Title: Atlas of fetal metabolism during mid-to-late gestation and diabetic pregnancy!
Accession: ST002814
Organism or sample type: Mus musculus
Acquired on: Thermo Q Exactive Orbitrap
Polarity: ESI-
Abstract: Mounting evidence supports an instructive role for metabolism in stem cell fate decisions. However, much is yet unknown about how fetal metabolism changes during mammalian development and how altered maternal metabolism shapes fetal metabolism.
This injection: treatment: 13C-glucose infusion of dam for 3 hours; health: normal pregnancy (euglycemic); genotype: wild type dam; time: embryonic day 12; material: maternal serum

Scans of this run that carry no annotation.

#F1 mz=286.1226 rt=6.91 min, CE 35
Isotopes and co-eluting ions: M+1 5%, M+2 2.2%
strong (>30%): 72.0075 118.0405 162.0666
medium (5-30%): 61.0190 68.0489 74.0224 87.0265 87.0539 88.0388 92.0328 100.0572 100.0661 116.0523 118.0492 130.0492 131.0436 131.0800 232.9234
weak (<5%): 69.0433 73.0279 113.0696 118.0766

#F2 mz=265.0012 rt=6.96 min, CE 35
strong (>30%): 78.9172
medium (5-30%): 80.9152
weak (<5%): 78.8971

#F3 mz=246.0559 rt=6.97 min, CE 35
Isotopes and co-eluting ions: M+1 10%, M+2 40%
strong (>30%): 166.0527 196.0634
medium (5-30%): 79.9554 167.0194
weak (<5%): 78.9173 119.0333 166.1072 195.9853 196.0345 196.0995 196.1343

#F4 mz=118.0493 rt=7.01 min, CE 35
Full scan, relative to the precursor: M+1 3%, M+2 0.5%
strong (>30%): 72.0075 74.0231 118.0493
medium (5-30%): 59.0124 89.0413
weak (<5%): 58.0274 60.0431 71.0122 72.9914 74.9600 88.0334

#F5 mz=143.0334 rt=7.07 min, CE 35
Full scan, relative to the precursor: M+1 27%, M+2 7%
strong (>30%): 71.0123 83.0488 87.0070 101.0593 115.0020
medium (5-30%): 56.9943 59.0122 61.0190 72.0156 89.0141 102.0544

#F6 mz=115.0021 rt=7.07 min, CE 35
strong (>30%): 71.0123 87.0346
medium (5-30%): 58.0365 71.0488 86.0313 115.0023
weak (<5%): 56.0208 59.0126 59.0398 66.0550 68.9941 72.0158 85.0236 88.0383 97.0192 98.0232

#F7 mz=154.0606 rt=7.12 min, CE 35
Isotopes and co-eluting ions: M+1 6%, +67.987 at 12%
strong (>30%): 93.0441 137.0338 154.0605
medium (5-30%): 72.0075 81.0441 108.0549 110.0707 136.0498
weak (<5%): 61.0190 67.0286 74.0223 80.0365 82.0152 94.0476 94.9232 109.0390 118.0393 137.0740 138.0372 151.0370

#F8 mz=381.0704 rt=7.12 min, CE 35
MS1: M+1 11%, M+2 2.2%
strong (>30%): 62.9626 317.0993 363.0601
medium (5-30%): 80.9730 195.0495 299.0886
weak (<5%): 75.0070 78.9574 124.0057 177.0388 269.0780 315.0395 317.0223 317.1592 345.0499 381.0713

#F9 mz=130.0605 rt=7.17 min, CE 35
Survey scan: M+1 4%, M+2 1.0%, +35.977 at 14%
strong (>30%): 85.0279 88.0388 89.0421
medium (5-30%): 57.0330 59.0123 71.0122 73.0280 75.0072 86.0312 87.0436 90.0430 101.0227 113.0226
weak (<5%): 72.0154 73.0465 85.0645 102.0441 114.0260

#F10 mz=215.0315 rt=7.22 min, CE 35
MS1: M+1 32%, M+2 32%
strong (>30%): 76.9440 89.0228 105.0160 109.9333 193.2221

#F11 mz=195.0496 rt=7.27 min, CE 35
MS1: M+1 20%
strong (>30%): 75.0072 195.0495
medium (5-30%): 59.0123 71.0123 72.9914 85.0280 87.0072 89.0228 99.0070 129.0175 177.0389
weak (<5%): 57.0330 83.0125 101.0226 111.0068 113.0234 141.0175 159.0283

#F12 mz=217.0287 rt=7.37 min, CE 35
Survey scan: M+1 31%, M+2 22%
strong (>30%): 62.9162 72.0840 89.0228 95.0574

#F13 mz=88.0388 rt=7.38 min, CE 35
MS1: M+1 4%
strong (>30%): 88.0387
medium (5-30%): 59.0123
weak (<5%): 58.0044 71.0124 72.9914

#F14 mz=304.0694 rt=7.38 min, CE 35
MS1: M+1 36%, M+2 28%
strong (>30%): 124.0057
medium (5-30%): 79.9557
weak (<5%): 123.9678

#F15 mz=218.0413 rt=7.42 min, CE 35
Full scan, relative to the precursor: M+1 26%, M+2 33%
strong (>30%): 50.6290 57.1935 66.9564 84.1782 90.4031 91.2433 93.3968 101.1518 111.6377 124.0056

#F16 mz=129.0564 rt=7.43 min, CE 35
strong (>30%): 88.0388
weak (<5%): 58.9923 68.9942 88.0603

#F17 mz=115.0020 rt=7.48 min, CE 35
strong (>30%): 71.0123 86.0313 87.0346
medium (5-30%): 58.0364 59.0398 71.0487 85.0234 86.0266 88.0382 97.0189
weak (<5%): 56.0207 57.0243 57.0331 57.9407 68.9940 69.0238 72.0156 74.9980 85.0189 97.0271 98.0225 115.0018

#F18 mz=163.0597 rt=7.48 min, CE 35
strong (>30%): 71.0123 72.0156 73.0191 74.0222 86.0312 87.0346 97.0190 115.0295 124.0057
medium (5-30%): 59.0122 60.0157 61.0189 73.0278 74.0312 85.0277 88.0381 96.0157 96.9644 98.0220 114.0260 116.0327 163.0600

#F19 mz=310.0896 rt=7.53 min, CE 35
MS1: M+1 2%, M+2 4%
strong (>30%): 124.0056
medium (5-30%): 79.9556 88.0387
weak (<5%): 123.9721 124.0444 130.0606

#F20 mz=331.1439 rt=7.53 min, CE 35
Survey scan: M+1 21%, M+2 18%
strong (>30%): 145.0601
medium (5-30%): 127.0495 128.0335
weak (<5%): 84.0440 101.0703 109.0392 125.0339 145.0145 145.0833 145.1110 146.0637 148.0705

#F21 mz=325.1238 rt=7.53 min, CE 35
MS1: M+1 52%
strong (>30%): 145.0601
medium (5-30%): 127.0495 128.0336
weak (<5%): 101.0704 109.0392 125.0339 145.0125 145.0354

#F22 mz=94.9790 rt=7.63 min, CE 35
strong (>30%): 76.9684 94.9789

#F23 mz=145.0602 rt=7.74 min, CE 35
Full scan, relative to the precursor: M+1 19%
strong (>30%): 127.0496 128.0335 145.0602
medium (5-30%): 71.0121 72.0075 74.0232 82.0282 84.0439 86.0231 97.0388 99.0545 101.0704 109.0393 125.0339 128.0532
weak (<5%): 58.0282 98.0233 101.0589 102.0542 107.0231 114.0547 129.0372

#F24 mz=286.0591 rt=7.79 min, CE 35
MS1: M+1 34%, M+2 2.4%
strong (>30%): 166.0163
medium (5-30%): 79.9556 80.9636
weak (<5%): 124.0057 136.0057 165.9607 165.9865 166.0393

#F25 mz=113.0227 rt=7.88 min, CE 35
strong (>30%): 71.0123
medium (5-30%): 68.9940 71.0486 72.0157 87.0345

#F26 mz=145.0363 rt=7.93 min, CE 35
strong (>30%): 102.0543 128.0336
medium (5-30%): 103.0577 129.0369
weak (<5%): 74.0233 85.0279 85.0472 86.0230 87.0071 102.0251 102.0803 110.0423 115.0576 129.0560 130.0401

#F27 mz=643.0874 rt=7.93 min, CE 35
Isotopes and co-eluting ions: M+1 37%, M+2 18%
strong (>30%): 269.0616 313.0514
medium (5-30%): 241.0666 267.0462 285.0395 295.0407 311.0182 329.0289 369.0085 495.0870 509.1025
weak (<5%): 227.0506 255.0469 285.0613 291.0813 301.0341 411.0186 441.9998 523.0811 539.0765 567.0733 643.0865

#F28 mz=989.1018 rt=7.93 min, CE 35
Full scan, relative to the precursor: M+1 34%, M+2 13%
strong (>30%): 653.0219 697.0116
medium (5-30%): 291.0822 611.0110
weak (<5%): 88.0386 157.0966 159.1120 201.0862 215.0663 273.0719 500.9671 542.9758 555.9686 569.9866 591.0226 592.9986 609.0318 635.0113 639.0066 651.0068 669.0182

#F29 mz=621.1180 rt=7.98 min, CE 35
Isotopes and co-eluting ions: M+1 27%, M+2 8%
strong (>30%): 301.0340 311.0184 329.0289
medium (5-30%): 214.0021 283.0234 285.0390
weak (<5%): 185.9701 237.0172 243.0281 255.0286 257.0443 267.0280 269.0084 271.0231 311.1607 313.0515

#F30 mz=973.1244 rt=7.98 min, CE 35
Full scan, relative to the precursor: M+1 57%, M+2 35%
strong (>30%): 681.0343
medium (5-30%): 159.1123 291.0822 635.0277 637.0448
weak (<5%): 88.0389 157.0966 185.0921 201.0869 215.0665 267.0461 273.0717 295.0413 313.0514 539.9927 575.0468 593.0548 595.0335 619.0356 623.0270 655.0527

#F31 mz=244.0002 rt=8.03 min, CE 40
strong (>30%): 60.9916 165.0542
medium (5-30%): 78.9575 79.9556 96.9683 119.0483 121.0645 178.0417 199.1648 229.0490

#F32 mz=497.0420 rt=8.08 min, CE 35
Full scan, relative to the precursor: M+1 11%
strong (>30%): 157.0966
medium (5-30%): 86.0231 143.0808 365.0735
weak (<5%): 59.0123 74.0231 75.0072 88.0387 114.0545 129.0656 141.0654 155.0811 157.0689 157.1179 157.1475 158.1003 201.0863 294.0002 313.0521 337.9904 407.0469 409.0617

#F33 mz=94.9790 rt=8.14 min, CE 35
strong (>30%): 76.9684 94.9790
weak (<5%): 76.9479

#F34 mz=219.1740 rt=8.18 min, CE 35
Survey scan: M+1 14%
strong (>30%): 219.1742
weak (<5%): 219.0928 219.1286 219.2092 219.2680

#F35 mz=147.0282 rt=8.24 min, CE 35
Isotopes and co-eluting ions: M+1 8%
strong (>30%): 85.0279 87.0071 129.0175 147.0282
medium (5-30%): 57.0331 59.0123 71.0124 75.0072 101.0226 103.0384 103.0576
weak (<5%): 58.0046 72.9915 83.0122 86.0312 86.9845 87.0275 88.0105 89.0228 111.0076 117.0178 130.0209

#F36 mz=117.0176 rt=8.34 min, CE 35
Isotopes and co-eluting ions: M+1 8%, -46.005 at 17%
strong (>30%): 73.0279
medium (5-30%): 60.9916 72.9681 117.0178
weak (<5%): 52.0085 57.0328 59.0123 65.9538 71.0123 71.0489 72.0074 74.0230 74.0315 99.0070

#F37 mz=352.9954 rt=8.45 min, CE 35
strong (>30%): 263.0004
medium (5-30%): 61.0190 74.0223 92.0329 105.0361 118.0396 123.0468 155.0811 157.0964 211.9516 257.0353 265.0322 309.0209 334.9846
weak (<5%): 88.0388 149.9520 151.9679 221.0249 229.0929 266.9955 294.9899 352.9965

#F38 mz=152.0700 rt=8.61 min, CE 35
strong (>30%): 68.9966 74.0055 122.0355 134.0337 152.0701
medium (5-30%): 115.0043

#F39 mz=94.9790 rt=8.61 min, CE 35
strong (>30%): 76.9684 94.9790

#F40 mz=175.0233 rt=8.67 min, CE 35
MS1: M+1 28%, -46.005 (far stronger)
strong (>30%): 87.0071
medium (5-30%): 69.0330 78.9574 88.0105 113.0228 156.9431
weak (<5%): 58.8947 67.9215 85.0279 113.0148 132.0845

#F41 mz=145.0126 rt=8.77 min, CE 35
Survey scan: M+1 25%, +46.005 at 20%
strong (>30%): 101.0227
medium (5-30%): 57.0331 73.0279 102.0261 145.0130
weak (<5%): 56.9942 58.0363 71.0125 74.0312 83.0124 99.0073 100.9960 101.0469

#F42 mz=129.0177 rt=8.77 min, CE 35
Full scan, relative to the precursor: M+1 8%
strong (>30%): 58.9923 67.0173 68.9941
medium (5-30%): 57.0331 83.0122 85.0279 111.0069 129.0174
weak (<5%): 101.0231 109.0234

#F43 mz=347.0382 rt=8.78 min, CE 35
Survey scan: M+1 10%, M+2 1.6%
strong (>30%): 78.9574 96.9679
medium (5-30%): 135.0295 150.9786
weak (<5%): 90.9320 138.9785 192.9888 210.9996 257.0066 328.9906 347.0375

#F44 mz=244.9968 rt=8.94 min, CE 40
strong (>30%): 60.9916 102.0260 103.0293
medium (5-30%): 78.9575 96.9677 147.0193 165.0547

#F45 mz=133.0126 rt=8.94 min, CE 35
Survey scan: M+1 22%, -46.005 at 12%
strong (>30%): 71.0122 115.0021 133.0125
medium (5-30%): 72.9916 89.0228 96.9679 116.0055
weak (<5%): 72.0156 80.9636 115.0337

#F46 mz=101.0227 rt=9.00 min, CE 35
strong (>30%): 56.9943 60.9916
medium (5-30%): 73.0277 101.0228
weak (<5%): 56.9504 57.0330 71.0121 99.0410

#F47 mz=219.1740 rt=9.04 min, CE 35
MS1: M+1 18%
strong (>30%): 219.1741
weak (<5%): 219.0893 219.1390 219.2198 219.2484

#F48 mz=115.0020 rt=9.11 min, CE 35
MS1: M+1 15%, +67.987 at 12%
strong (>30%): 71.0122
medium (5-30%): 68.9942 71.0487 72.0156 115.0022
weak (<5%): 85.0046

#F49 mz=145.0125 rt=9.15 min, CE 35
strong (>30%): 56.9943 83.0484 101.0227 101.0590 102.0541
medium (5-30%): 56.0739 57.0330 60.9915 73.0279 86.0232 102.0266 114.0539 127.0500

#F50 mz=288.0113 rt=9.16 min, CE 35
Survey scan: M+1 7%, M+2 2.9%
strong (>30%): 102.0543 146.0442 172.0234 190.0341
medium (5-30%): 86.0231 100.0386
weak (<5%): 59.0122 74.0231 96.9585 102.0276 112.0024 128.0337 132.0283 144.0284 171.9649 172.0002 172.0543 189.9660 190.0064 190.1112

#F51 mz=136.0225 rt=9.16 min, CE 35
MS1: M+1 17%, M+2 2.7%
strong (>30%): 118.0120 136.0225
medium (5-30%): 73.0189 74.0223 74.9981 78.9574 119.0153
weak (<5%): 73.9948 91.0294 92.0328 117.9798 118.0492 118.9498

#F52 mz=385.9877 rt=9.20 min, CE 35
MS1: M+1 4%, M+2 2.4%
strong (>30%): 172.0235 190.0341
medium (5-30%): 96.9679 102.0544 146.0442 176.9341
weak (<5%): 78.9573 86.0230 100.0387 189.9685 190.0706 190.1068 194.9440

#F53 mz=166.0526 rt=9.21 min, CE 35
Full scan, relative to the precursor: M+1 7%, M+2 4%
strong (>30%): 79.9557 166.0527
medium (5-30%): 68.9942
weak (<5%): 80.9636 122.0313

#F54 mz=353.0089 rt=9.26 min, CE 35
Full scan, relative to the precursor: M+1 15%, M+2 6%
strong (>30%): 265.0297
medium (5-30%): 156.9345 211.9667 236.9014 237.0347 309.0194
weak (<5%): 78.9573 96.9680 114.9499 183.9717 191.9769 193.9922 219.9720 221.0397 223.0201 236.9988 254.9124 263.0002 265.0768 281.9950 283.0381 353.0079

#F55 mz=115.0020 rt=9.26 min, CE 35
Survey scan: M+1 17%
strong (>30%): 60.9916 72.0156 72.9681 73.0278
medium (5-30%): 55.9984 73.0189 74.0228 94.9362 99.0069

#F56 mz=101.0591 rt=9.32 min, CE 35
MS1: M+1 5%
strong (>30%): 56.9943 60.9915 101.0591
weak (<5%): 57.0331 73.0279 91.9689 99.0413

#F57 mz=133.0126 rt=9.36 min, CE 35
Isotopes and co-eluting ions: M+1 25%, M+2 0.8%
strong (>30%): 71.0122 115.0020 133.0125
medium (5-30%): 72.9915 89.0228 116.0054
weak (<5%): 72.0156 87.0072 114.9662 115.0340

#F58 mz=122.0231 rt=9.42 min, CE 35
strong (>30%): 56.5824 59.3260 62.9761 63.1037 71.6161 76.2838 79.9556 82.4697 84.7887 91.2421

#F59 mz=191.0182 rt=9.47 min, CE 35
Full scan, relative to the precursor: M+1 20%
strong (>30%): 112.0105 113.0141
medium (5-30%): 59.0121 85.0276 86.0308 87.0070 88.0105 97.8692 149.0439 182.2110

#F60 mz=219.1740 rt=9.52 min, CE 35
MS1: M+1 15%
strong (>30%): 219.1741
weak (<5%): 219.0771 219.1018 219.1289 219.2577

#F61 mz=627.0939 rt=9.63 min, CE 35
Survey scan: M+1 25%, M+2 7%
strong (>30%): 159.1122 201.0864 265.0296 273.0715 291.0820 309.0194
medium (5-30%): 75.0071 88.0387 114.0544 143.0806 157.0965 171.0757 185.0915 187.0707 203.1022 215.0658 229.0812 247.0921 336.0065 353.0088 367.9958
weak (<5%): 132.0285

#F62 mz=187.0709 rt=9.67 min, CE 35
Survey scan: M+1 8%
strong (>30%): 88.0388
medium (5-30%): 132.0284 143.0807 187.0709
weak (<5%): 59.0123 74.0229 78.9574 86.0231 88.0156 88.0593 89.0422 96.9679 100.0387 129.0650 141.0652

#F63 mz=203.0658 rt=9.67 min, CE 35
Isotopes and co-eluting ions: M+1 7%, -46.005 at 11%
strong (>30%): 115.0860 159.0759
medium (5-30%): 88.0387 141.0652 159.1119 185.0552 203.0659
weak (<5%): 59.0123 70.0282 86.0231 99.0546 113.0705 114.0545 115.0581 115.1186 125.0338 145.0601 157.0607
